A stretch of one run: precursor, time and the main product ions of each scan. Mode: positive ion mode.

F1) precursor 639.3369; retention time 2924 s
282.1298 / 31; 311.1362 / 47; 312.1400 / 74; 313.1422 / 44; 337.1882 / 25; 338.1915 / 36; 339.1949 / 29; 367.1983 / 53; 368.2018 / 82; 369.2048 / 86; 375.1082 / 23; 376.1103 / 37; 377.1130 / 26; 386.2121 / 25; 431.1686 / 85; 432.1725 / 233; 433.1752 / 245; 639.3393 / 999

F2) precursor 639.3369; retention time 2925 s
269.2208 / 92; 353.2820 / 999; 369.3109 / 83; 375.2220 / 73; 376.1488 / 190; 377.2024 / 164; 387.2643 / 42; 431.2171 / 170; 432.2090 / 411; 433.2976 / 387; 434.2560 / 122; 583.3071 / 138; 607.4271 / 58

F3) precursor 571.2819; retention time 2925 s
403.0992 / 233; 458.1671 / 75; 459.1612 / 999; 515.2230 / 119

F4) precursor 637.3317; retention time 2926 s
255.0748 / 22; 281.1265 / 47; 311.1369 / 95; 337.1883 / 51; 353.1833 / 20; 367.1986 / 146; 375.1075 / 57; 385.2095 / 37; 431.1692 / 336; 637.3331 / 999

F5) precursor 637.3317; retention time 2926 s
311.1801 / 43; 337.2060 / 43; 353.1942 / 63; 367.2345 / 128; 375.1355 / 427; 385.2151 / 41; 417.1492 / 41; 431.2234 / 999; 581.2994 / 48

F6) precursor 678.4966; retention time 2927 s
184.1212 / 999; 258.9915 / 134; 311.7300 / 151; 340.3501 / 292; 345.6907 / 155; 367.9567 / 229; 421.6619 / 126; 456.8841 / 140; 505.4455 / 232; 515.4283 / 129; 578.8736 / 196; 588.9276 / 153; 597.8611 / 145; 646.2280 / 168; 659.4091 / 224; 660.8754 / 199; 670.4876 / 242; 671.9233 / 138

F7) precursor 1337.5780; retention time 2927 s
335.3794 / 178; 567.3975 / 127; 588.4458 / 257; 606.6014 / 141; 699.3462 / 251; 701.3490 / 999; 743.7938 / 136; 748.2829 / 167; 821.1561 / 134; 1058.3596 / 177; 1196.8286 / 145; 1214.1454 / 180; 1234.0721 / 194; 1251.5814 / 186; 1252.5316 / 153; 1259.7311 / 213; 1292.1241 / 193; 1319.8922 / 233

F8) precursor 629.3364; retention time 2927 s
147.1249 / 121; 151.1924 / 139; 161.0677 / 95; 189.1389 / 106; 191.2007 / 93; 205.1768 / 110; 266.3205 / 110; 271.3076 / 191; 288.1908 / 102; 290.2111 / 96; 303.2907 / 104; 340.2385 / 999; 341.3383 / 224; 345.0970 / 376; 346.2287 / 181; 347.2657 / 91; 387.3964 / 95; 416.1912 / 98

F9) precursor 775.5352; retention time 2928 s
184.0809 / 999; 185.1319 / 160; 186.0769 / 64; 291.0346 / 101; 505.5441 / 70; 534.5559 / 126; 573.2290 / 92; 575.7668 / 168; 591.6410 / 69; 611.6704 / 91; 643.5298 / 108; 655.4543 / 124; 691.8127 / 69; 715.3254 / 240; 735.6808 / 63; 745.8684 / 253; 757.7599 / 225; 758.5941 / 137

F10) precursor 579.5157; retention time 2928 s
95.0844 / 862; 96.0877 / 258; 97.1000 / 349; 98.1034 / 106; 109.0999 / 522; 110.1032 / 187; 111.1155 / 141; 121.0996 / 191; 123.1153 / 251; 124.1187 / 94; 135.1150 / 177; 137.1306 / 90; 149.1305 / 107; 239.2336 / 115; 240.2367 / 107; 265.2491 / 158; 266.2526 / 212; 579.5174 / 999

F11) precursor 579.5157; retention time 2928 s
123.1358 / 148; 135.1042 / 83; 149.1953 / 66; 151.1369 / 115; 166.1447 / 86; 178.1519 / 67; 222.1638 / 116; 239.1917 / 646; 240.2295 / 641; 248.2666 / 169; 265.2577 / 999; 266.3293 / 932; 267.3010 / 156; 304.2997 / 80; 321.3680 / 402; 322.2800 / 748; 504.6117 / 408; 505.6660 / 115

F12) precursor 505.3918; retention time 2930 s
243.1992 / 98; 283.0239 / 129; 341.1924 / 79; 381.2131 / 92; 393.2116 / 84; 396.8749 / 88; 410.5005 / 80; 428.3234 / 112; 440.4348 / 136; 445.2572 / 242; 447.4872 / 94; 453.2103 / 111; 461.3258 / 84; 469.4789 / 241; 487.4383 / 999; 488.4618 / 381; 489.1512 / 86; 496.9831 / 425

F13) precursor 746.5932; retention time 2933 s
184.0111 / 999; 184.9708 / 103; 728.6050 / 64

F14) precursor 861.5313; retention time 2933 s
184.0708 / 264; 283.0150 / 999; 284.0181 / 304; 285.0196 / 160; 578.5190 / 52; 579.5167 / 173

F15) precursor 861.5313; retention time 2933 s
282.9531 / 999; 284.0222 / 366; 285.0377 / 199; 577.5900 / 83; 578.5370 / 108; 579.6382 / 304; 596.4988 / 56; 599.6332 / 43; 600.5599 / 140; 601.5880 / 244; 619.6285 / 67; 699.4580 / 93

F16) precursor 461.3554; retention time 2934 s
99.1221 / 346; 141.1201 / 774; 149.0402 / 64; 155.1902 / 488; 167.0583 / 97; 271.2261 / 44; 289.2831 / 999; 303.1980 / 923; 307.2725 / 492; 321.2742 / 427; 404.1373 / 44; 405.1997 / 43; 443.3042 / 85; 444.1953 / 91

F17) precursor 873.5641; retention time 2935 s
178.9961 / 51; 184.0708 / 999; 185.0738 / 113; 222.0128 / 59; 264.2646 / 272; 265.2697 / 127; 301.7347 / 44; 392.8105 / 63; 438.7794 / 47; 457.1384 / 53; 592.5698 / 58; 613.5327 / 137; 646.4802 / 53; 826.3228 / 60

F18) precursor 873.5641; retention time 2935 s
344.6906 / 141; 353.1628 / 201; 509.3680 / 186; 548.5349 / 175; 549.6127 / 202; 591.7844 / 127; 611.7090 / 142; 612.5903 / 182; 613.5924 / 999; 624.5244 / 143; 631.6926 / 171; 632.7573 / 210; 688.6670 / 465; 690.4780 / 172; 788.4794 / 378; 846.3192 / 153; 855.6844 / 544; 856.9412 / 506

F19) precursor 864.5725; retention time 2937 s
258.1274 / 135; 279.1642 / 213; 442.5193 / 270; 496.2076 / 125; 498.3631 / 136; 570.4285 / 137; 582.3389 / 138; 611.2687 / 159; 624.4995 / 331; 646.3021 / 134; 664.5692 / 234; 665.6879 / 204; 690.6301 / 199; 741.6667 / 160; 763.4877 / 384; 806.5415 / 140; 846.6639 / 397; 864.5842 / 999

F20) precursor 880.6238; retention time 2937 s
184.0412 / 78; 286.9069 / 518; 556.6168 / 999; 625.8689 / 81; 647.6768 / 45; 674.7823 / 73; 681.6080 / 148; 707.0271 / 43; 709.4097 / 85; 718.4114 / 175; 779.4756 / 64; 793.6422 / 71; 795.3871 / 41; 807.0913 / 48; 820.7114 / 89; 821.7025 / 157; 822.5942 / 78; 862.6771 / 173

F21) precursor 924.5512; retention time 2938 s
384.0400 / 125; 461.4669 / 113; 488.2561 / 170; 602.2946 / 151; 617.4650 / 94; 626.7775 / 96; 664.5012 / 999; 699.4095 / 96; 706.3835 / 714; 707.4556 / 209; 708.8491 / 94; 763.3175 / 92; 795.8798 / 110; 864.5347 / 106; 866.5320 / 110; 879.5081 / 113; 906.6110 / 165; 907.6095 / 161

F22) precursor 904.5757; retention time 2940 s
283.9390 / 331; 286.9075 / 436; 294.7252 / 286; 345.0071 / 409; 380.1591 / 317; 414.3583 / 329; 536.3058 / 302; 603.6348 / 287; 622.2847 / 285; 647.3160 / 392; 649.7181 / 373; 663.6914 / 440; 699.3052 / 485; 700.4979 / 436; 843.3872 / 690; 869.3707 / 414; 886.5389 / 370; 887.7432 / 999

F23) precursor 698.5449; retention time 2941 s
518.5913 / 210; 536.4232 / 59; 680.5917 / 999; 681.4380 / 54

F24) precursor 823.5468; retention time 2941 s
120.9646 / 237; 180.9090 / 46; 184.0706 / 999; 185.0746 / 100; 222.0105 / 451; 223.0160 / 54; 339.2854 / 150; 365.2995 / 110; 402.3351 / 42; 445.4178 / 47; 485.2596 / 74; 533.0659 / 47; 540.6187 / 43; 624.5015 / 65

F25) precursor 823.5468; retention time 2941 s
339.2953 / 429; 386.1178 / 253; 387.2937 / 530; 459.3451 / 607; 485.2514 / 262; 496.7687 / 401; 534.2751 / 298; 585.2441 / 192; 604.4642 / 383; 605.4031 / 999; 609.8611 / 185; 763.5006 / 193; 764.2891 / 178; 779.5482 / 386; 780.5167 / 185; 804.3380 / 192; 805.6343 / 507; 814.1078 / 289

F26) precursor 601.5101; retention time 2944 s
91.0533 / 96; 93.0689 / 314; 95.0845 / 518; 97.1003 / 128; 107.0843 / 227; 109.1000 / 328; 119.0841 / 91; 121.0998 / 302; 123.1155 / 194; 131.0839 / 101; 135.1152 / 229; 137.1310 / 92; 149.1307 / 91; 205.1924 / 138; 239.2334 / 82; 313.2699 / 999; 367.2803 / 91; 601.5118 / 594

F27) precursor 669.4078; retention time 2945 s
293.0845 / 335; 312.3322 / 999; 405.2963 / 261; 442.7840 / 333; 454.8334 / 257; 510.3533 / 270; 511.6127 / 607; 517.6873 / 299; 532.8765 / 480; 549.4481 / 729; 551.4683 / 915; 562.0332 / 497; 568.6324 / 910; 602.5985 / 323; 613.2416 / 580; 613.8945 / 552; 629.4399 / 335; 648.6133 / 281

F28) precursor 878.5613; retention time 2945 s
184.0400 / 103; 262.1061 / 102; 301.0941 / 126; 341.2903 / 179; 490.4868 / 114; 593.1006 / 155; 606.4271 / 118; 786.7799 / 86; 791.4365 / 81; 799.6670 / 94; 814.5444 / 270; 818.4745 / 303; 819.6532 / 999; 820.4847 / 158; 822.4572 / 160; 842.9899 / 335; 860.7314 / 305; 861.6298 / 133

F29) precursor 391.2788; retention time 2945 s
135.8893 / 267; 149.0746 / 826; 179.2025 / 304; 242.0140 / 182; 251.2791 / 290; 261.1939 / 231; 265.2503 / 618; 284.9384 / 608; 291.6924 / 618; 312.7932 / 267; 317.8010 / 259; 345.2344 / 369; 359.1019 / 266; 363.2134 / 393; 366.1538 / 493; 367.7472 / 513; 373.3239 / 999; 387.8562 / 283

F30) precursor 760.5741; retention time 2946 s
184.0057 / 999; 575.5391 / 314; 619.6049 / 52; 699.6215 / 82; 742.6355 / 123

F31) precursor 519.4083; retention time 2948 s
124.1214 / 77; 257.0620 / 203; 262.2629 / 108; 263.3111 / 169; 299.2890 / 69; 311.0824 / 105; 341.3339 / 133; 392.3974 / 192; 393.2958 / 89; 442.3567 / 76; 457.4206 / 152; 462.1554 / 71; 463.4362 / 126; 483.2341 / 185; 489.5507 / 126; 498.5863 / 111; 501.5196 / 999; 504.5374 / 68

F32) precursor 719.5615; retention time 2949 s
183.9594 / 999; 701.6556 / 162

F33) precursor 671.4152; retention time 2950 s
184.1169 / 649; 353.1268 / 120; 375.2497 / 210; 387.7203 / 111; 488.6508 / 107; 530.3674 / 122; 544.1277 / 106; 547.6039 / 240; 559.4698 / 124; 565.7040 / 127; 569.0665 / 156; 585.5447 / 252; 595.4778 / 209; 612.4850 / 999; 613.5088 / 300; 627.3910 / 111; 653.5552 / 585; 654.5822 / 237

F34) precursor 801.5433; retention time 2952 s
184.0984 / 999; 297.3219 / 94; 409.3517 / 113; 461.1740 / 96; 489.2744 / 244; 491.8053 / 111; 517.5262 / 92; 551.4476 / 174; 619.9586 / 102; 682.5143 / 132; 711.6904 / 91; 742.5541 / 372; 743.6284 / 198; 765.5421 / 131; 782.8370 / 115; 783.7169 / 442; 784.5653 / 160; 792.9084 / 114

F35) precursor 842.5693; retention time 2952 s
184.1359 / 362; 267.0981 / 370; 321.8958 / 274; 377.2743 / 316; 395.8074 / 275; 521.6412 / 362; 528.4553 / 255; 577.6233 / 303; 656.5009 / 375; 666.4867 / 451; 675.4143 / 325; 754.9318 / 271; 756.6747 / 361; 779.1818 / 277; 783.8120 / 444; 784.4797 / 366; 825.6002 / 999; 826.7422 / 459

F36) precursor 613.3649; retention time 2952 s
444.1747 / 110; 445.1779 / 144; 499.2335 / 51; 500.2361 / 468; 501.2393 / 999; 557.3007 / 168

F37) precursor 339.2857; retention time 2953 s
93.0689 / 32; 95.0845 / 127; 97.0637 / 20; 97.1001 / 101; 107.0843 / 48; 109.1000 / 93; 111.0792 / 23; 111.1157 / 47; 121.0998 / 120; 123.1154 / 40; 125.0947 / 19; 135.1152 / 117; 139.1101 / 26; 149.1306 / 60; 163.1461 / 29; 247.2388 / 49; 265.2493 / 51; 339.2854 / 999

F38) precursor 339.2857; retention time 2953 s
81.0928 / 53; 95.0928 / 165; 97.0114 / 124; 109.1182 / 194; 111.1204 / 75; 121.1153 / 182; 123.1099 / 69; 135.0956 / 330; 137.1381 / 88; 149.1306 / 247; 163.1413 / 116; 177.0869 / 73; 191.2364 / 75; 243.1381 / 53; 247.2749 / 725; 265.2107 / 999; 297.2538 / 60; 321.3198 / 49

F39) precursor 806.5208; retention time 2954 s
102.0538 / 107; 124.9982 / 48; 184.0708 / 999; 185.0745 / 152; 186.0751 / 56

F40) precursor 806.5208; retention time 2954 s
184.0072 / 330; 370.2897 / 286; 417.4062 / 118; 435.9428 / 112; 521.3101 / 145; 533.4445 / 151; 588.4607 / 706; 607.5490 / 999; 618.4611 / 163; 623.7097 / 170; 625.6254 / 177; 660.5828 / 128; 687.3450 / 193; 744.6570 / 142; 747.7882 / 286; 788.7098 / 322; 789.5768 / 190; 804.2192 / 141

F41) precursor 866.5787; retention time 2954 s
258.0908 / 169; 310.0739 / 150; 341.3333 / 126; 383.2545 / 142; 529.2010 / 128; 609.8124 / 331; 625.4426 / 138; 648.4600 / 182; 674.5714 / 134; 679.7494 / 133; 683.4786 / 220; 754.7191 / 230; 764.6406 / 147; 780.0955 / 365; 806.4978 / 191; 808.6539 / 202; 848.6532 / 999; 849.7782 / 224

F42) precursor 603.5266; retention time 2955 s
93.0689 / 105; 95.0845 / 609; 97.1001 / 304; 107.0843 / 123; 109.0999 / 436; 111.1156 / 138; 113.0948 / 45; 121.0997 / 305; 123.1154 / 169; 135.1151 / 299; 137.1308 / 78; 149.1305 / 169; 151.1461 / 70; 163.1459 / 92; 165.1615 / 51; 247.2389 / 151; 265.2492 / 436; 603.5261 / 999

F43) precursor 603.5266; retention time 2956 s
135.0623 / 62; 163.1502 / 51; 247.1817 / 203; 265.2008 / 999; 266.2190 / 67; 303.3078 / 54; 313.3008 / 101; 314.2611 / 192; 315.2526 / 84; 321.2504 / 472; 339.2447 / 45; 342.3035 / 87; 343.2821 / 68; 529.5643 / 242; 547.6434 / 42

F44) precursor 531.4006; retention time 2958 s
263.2826 / 71; 265.7829 / 88; 269.9055 / 77; 273.1965 / 973; 276.2471 / 64; 283.2985 / 164; 291.0376 / 252; 345.2477 / 897; 365.2625 / 164; 401.2368 / 138; 450.9398 / 94; 467.5434 / 296; 473.4833 / 157; 494.7849 / 279; 513.7032 / 999; 521.3523 / 71; 523.3766 / 201; 527.4181 / 101

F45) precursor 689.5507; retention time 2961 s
183.9960 / 999; 530.4683 / 43; 554.5616 / 78; 567.7523 / 102

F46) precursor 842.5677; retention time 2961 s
184.0493 / 698; 251.0463 / 352; 382.1893 / 586; 407.6768 / 418; 438.7575 / 313; 512.2178 / 413; 534.4858 / 363; 586.3879 / 425; 601.7075 / 969; 657.6924 / 404; 659.7649 / 466; 694.1416 / 325; 728.0096 / 375; 786.5325 / 367; 788.1152 / 415; 824.6479 / 827; 825.7483 / 999; 827.0277 / 299

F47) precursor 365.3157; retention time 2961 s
95.0845 / 74; 97.1000 / 20; 109.0999 / 41; 111.1155 / 15; 121.0998 / 13; 123.1153 / 26; 137.1308 / 13; 157.0992 / 215; 159.1148 / 260; 171.1145 / 19; 197.1298 / 14; 211.1453 / 10; 253.1916 / 11; 365.3162 / 999

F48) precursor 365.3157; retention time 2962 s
95.0569 / 46; 123.0750 / 47; 137.0616 / 51; 157.0440 / 478; 159.0408 / 999; 171.1390 / 108; 185.0863 / 98; 193.1116 / 121; 197.1284 / 78; 199.1699 / 102; 211.0970 / 98; 225.1243 / 56; 239.1603 / 63; 253.1720 / 143; 273.2473 / 82; 291.2948 / 69; 347.3245 / 128; 348.3419 / 42

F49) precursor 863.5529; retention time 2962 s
185.0833 / 236; 284.9771 / 395; 313.7313 / 241; 376.3552 / 188; 427.2894 / 243; 499.3513 / 377; 520.5483 / 422; 521.6053 / 203; 538.6306 / 291; 539.4982 / 306; 547.6898 / 268; 566.5767 / 215; 647.6770 / 209; 801.1736 / 375; 803.7242 / 256; 807.4601 / 223; 845.6001 / 999; 846.6301 / 250

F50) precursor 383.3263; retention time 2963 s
95.0846 / 58; 97.0638 / 40; 109.1000 / 53; 121.0635 / 35; 145.0996 / 31; 149.0943 / 40; 159.1151 / 49; 177.1253 / 346; 189.1250 / 28; 191.1407 / 47; 207.2083 / 44; 213.1613 / 30; 229.1557 / 55; 239.1760 / 30; 253.1920 / 42; 271.2022 / 32; 365.3160 / 160; 383.3269 / 999

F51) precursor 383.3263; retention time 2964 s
113.1249 / 211; 163.0844 / 257; 177.1444 / 101; 178.1414 / 273; 199.1752 / 115; 200.8520 / 138; 234.2839 / 143; 267.9336 / 161; 271.2883 / 164; 282.3307 / 172; 309.3538 / 275; 319.3553 / 151; 325.2957 / 124; 327.1023 / 999; 340.1013 / 137; 358.3734 / 97; 365.3536 / 410; 366.4204 / 340

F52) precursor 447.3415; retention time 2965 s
141.1406 / 455; 288.3108 / 127; 289.2057 / 999; 307.1907 / 264; 349.3957 / 55; 430.3026 / 42

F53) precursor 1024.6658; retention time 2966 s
520.5820 / 222; 538.4937 / 95; 700.5026 / 41; 844.6766 / 123; 862.5507 / 125; 1006.7216 / 999

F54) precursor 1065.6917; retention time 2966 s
310.2951 / 243; 352.6882 / 187; 513.7108 / 165; 536.7190 / 216; 568.4074 / 359; 665.5931 / 161; 702.3812 / 308; 761.3831 / 227; 834.4252 / 339; 836.7631 / 169; 879.1176 / 152; 893.6680 / 274; 903.3812 / 827; 915.1327 / 154; 922.1051 / 402; 1047.7578 / 999; 1049.0698 / 162; 1061.9414 / 199

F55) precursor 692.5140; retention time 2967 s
183.9903 / 999; 185.0034 / 247; 569.5718 / 46

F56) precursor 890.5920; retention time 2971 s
258.1046 / 346; 335.9420 / 131; 522.3657 / 190; 578.1984 / 197; 603.4380 / 138; 630.6396 / 228; 633.6233 / 682; 665.6198 / 124; 672.4612 / 445; 707.6605 / 383; 789.5619 / 230; 814.8362 / 219; 831.6270 / 332; 846.7982 / 458; 854.4373 / 166; 872.3765 / 999; 873.6929 / 136; 874.5519 / 220

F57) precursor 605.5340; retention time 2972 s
93.0688 / 242; 95.0844 / 999; 96.0878 / 344; 97.1000 / 464; 98.1034 / 147; 107.0842 / 210; 109.0999 / 609; 110.1033 / 206; 111.1155 / 154; 121.0996 / 502; 122.1029 / 272; 123.1153 / 197; 135.1151 / 408; 136.1183 / 220; 149.1304 / 200; 150.1337 / 110; 266.2528 / 99; 605.5349 / 85

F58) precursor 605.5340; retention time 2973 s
135.1054 / 118; 149.9993 / 132; 151.0938 / 86; 152.1681 / 110; 166.1984 / 97; 187.0813 / 104; 247.2636 / 466; 248.2432 / 89; 265.2245 / 999; 267.2376 / 485; 321.3681 / 753; 322.3156 / 501; 323.3533 / 539; 530.6178 / 246; 531.5992 / 520; 549.6134 / 90; 587.6047 / 184; 588.4714 / 122

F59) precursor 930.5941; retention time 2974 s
319.1591 / 404; 431.9061 / 349; 529.8763 / 249; 645.5877 / 229; 670.8074 / 275; 708.6497 / 223; 729.8391 / 249; 757.4951 / 234; 818.6819 / 255; 839.6174 / 291; 854.5580 / 479; 866.4082 / 225; 871.8300 / 338; 897.4869 / 548; 900.6036 / 297; 911.8481 / 231; 912.7404 / 417; 914.0190 / 999

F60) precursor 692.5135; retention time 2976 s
184.0703 / 999; 240.1868 / 50; 442.4785 / 53; 458.1900 / 42; 603.6981 / 48; 636.4473 / 57; 676.0587 / 54

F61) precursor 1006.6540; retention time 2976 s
252.2657 / 124; 264.2654 / 999; 265.2691 / 52; 282.2757 / 145; 502.4919 / 53; 504.5074 / 68; 520.5024 / 102

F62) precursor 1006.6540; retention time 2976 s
264.2030 / 551; 502.4869 / 609; 504.5471 / 112; 520.5421 / 999; 682.5897 / 187; 844.6808 / 479

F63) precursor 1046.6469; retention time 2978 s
498.3244 / 42; 499.4099 / 50; 884.6825 / 999; 885.6875 / 204

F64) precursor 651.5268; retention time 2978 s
91.0533 / 831; 93.0689 / 574; 95.0846 / 999; 97.1002 / 316; 105.0688 / 570; 107.0843 / 306; 109.1000 / 604; 117.0686 / 512; 119.0842 / 519; 123.1155 / 260; 129.0686 / 240; 131.0841 / 725; 133.0997 / 320; 143.0839 / 234; 145.0995 / 438; 159.1149 / 243; 184.0710 / 755; 651.5266 / 633

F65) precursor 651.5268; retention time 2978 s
155.0343 / 79; 159.0257 / 84; 169.0729 / 82; 171.1527 / 69; 173.1336 / 83; 184.0885 / 92; 185.0417 / 133; 197.1224 / 77; 209.1412 / 71; 211.1255 / 109; 225.0339 / 76; 267.1152 / 105; 293.1938 / 136; 311.2946 / 70; 325.3365 / 84; 341.2714 / 999; 367.2479 / 258; 395.3653 / 74

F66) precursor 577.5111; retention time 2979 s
93.0689 / 62; 95.0845 / 460; 97.1002 / 219; 107.0844 / 56; 109.1000 / 343; 111.1156 / 123; 121.0998 / 223; 123.1155 / 167; 125.1307 / 45; 135.1152 / 216; 137.1307 / 99; 149.1305 / 89; 151.1464 / 45; 237.2183 / 84; 239.2339 / 75; 247.2391 / 53; 265.2494 / 154; 577.5115 / 999

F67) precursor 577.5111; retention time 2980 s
123.0995 / 89; 135.0569 / 121; 137.0825 / 60; 149.0941 / 116; 151.0976 / 78; 163.1648 / 59; 165.1087 / 64; 219.1639 / 107; 221.1215 / 57; 237.1814 / 343; 239.1488 / 465; 247.2377 / 145; 265.1729 / 999; 266.2373 / 73; 267.3286 / 147; 293.3271 / 59; 321.2878 / 165; 503.5056 / 207

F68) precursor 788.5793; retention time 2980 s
183.9946 / 999; 185.0238 / 85; 522.4005 / 211; 524.3812 / 44; 603.6670 / 156; 647.6320 / 93; 770.5857 / 377

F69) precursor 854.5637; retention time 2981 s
184.0861 / 999; 221.9504 / 292; 259.2579 / 105; 414.4714 / 138; 526.5750 / 108; 568.5727 / 117; 588.2903 / 219; 606.3632 / 95; 633.7378 / 111; 655.5718 / 107; 671.5231 / 107; 753.6653 / 553; 780.6223 / 199; 788.0762 / 149; 794.6498 / 106; 797.8358 / 133; 836.2563 / 251; 837.7563 / 116

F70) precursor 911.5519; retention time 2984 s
95.0844 / 100; 184.0708 / 631; 211.1451 / 70; 213.1599 / 85; 269.2231 / 230; 283.0155 / 494; 283.2368 / 101; 284.0192 / 161; 285.0200 / 94; 293.2223 / 312; 311.2329 / 659; 341.3008 / 999; 367.2589 / 933; 385.2705 / 148; 395.3107 / 127; 651.5232 / 610; 669.5353 / 111; 911.5563 / 587

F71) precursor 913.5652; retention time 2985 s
184.0709 / 999; 185.0742 / 78; 297.2547 / 54; 315.2646 / 88; 339.2850 / 113; 342.3040 / 49; 367.2581 / 55; 369.2660 / 49; 371.2912 / 92; 653.5392 / 343; 913.5769 / 60

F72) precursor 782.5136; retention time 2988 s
184.0115 / 999; 185.0692 / 157; 186.1635 / 104; 346.2532 / 50; 495.2647 / 42; 509.4470 / 47; 564.4287 / 93; 583.6119 / 391; 601.4278 / 49; 662.8779 / 53; 670.6973 / 42; 681.5671 / 141; 723.6399 / 160; 764.7466 / 170

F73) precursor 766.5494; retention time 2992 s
183.9483 / 626; 185.0789 / 86; 341.2828 / 78; 364.2908 / 99; 375.1963 / 85; 377.2249 / 47; 403.4083 / 72; 577.5391 / 76; 579.5000 / 46; 583.4172 / 49; 625.6454 / 999; 668.6256 / 44; 684.3883 / 59; 707.6190 / 161; 708.6431 / 87; 748.5609 / 411; 749.5231 / 462; 766.5551 / 250

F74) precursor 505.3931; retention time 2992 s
129.8301 / 123; 147.1682 / 136; 183.9672 / 115; 228.8736 / 174; 273.9823 / 114; 281.0835 / 166; 283.0730 / 459; 307.9127 / 144; 309.9844 / 355; 316.9288 / 316; 343.7337 / 137; 394.2587 / 180; 431.1029 / 184; 462.8417 / 216; 469.5297 / 173; 487.4134 / 999; 488.8613 / 302; 494.4017 / 120

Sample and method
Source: Homo sapiens
Mass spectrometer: LTQ Orbitrap Velos
Time: 24 h
Method: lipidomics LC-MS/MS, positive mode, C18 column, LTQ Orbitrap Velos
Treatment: mock infection
Strain: Calu-3
Extract: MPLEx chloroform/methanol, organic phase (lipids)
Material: cultured lung cells, lipid extract
Dataset: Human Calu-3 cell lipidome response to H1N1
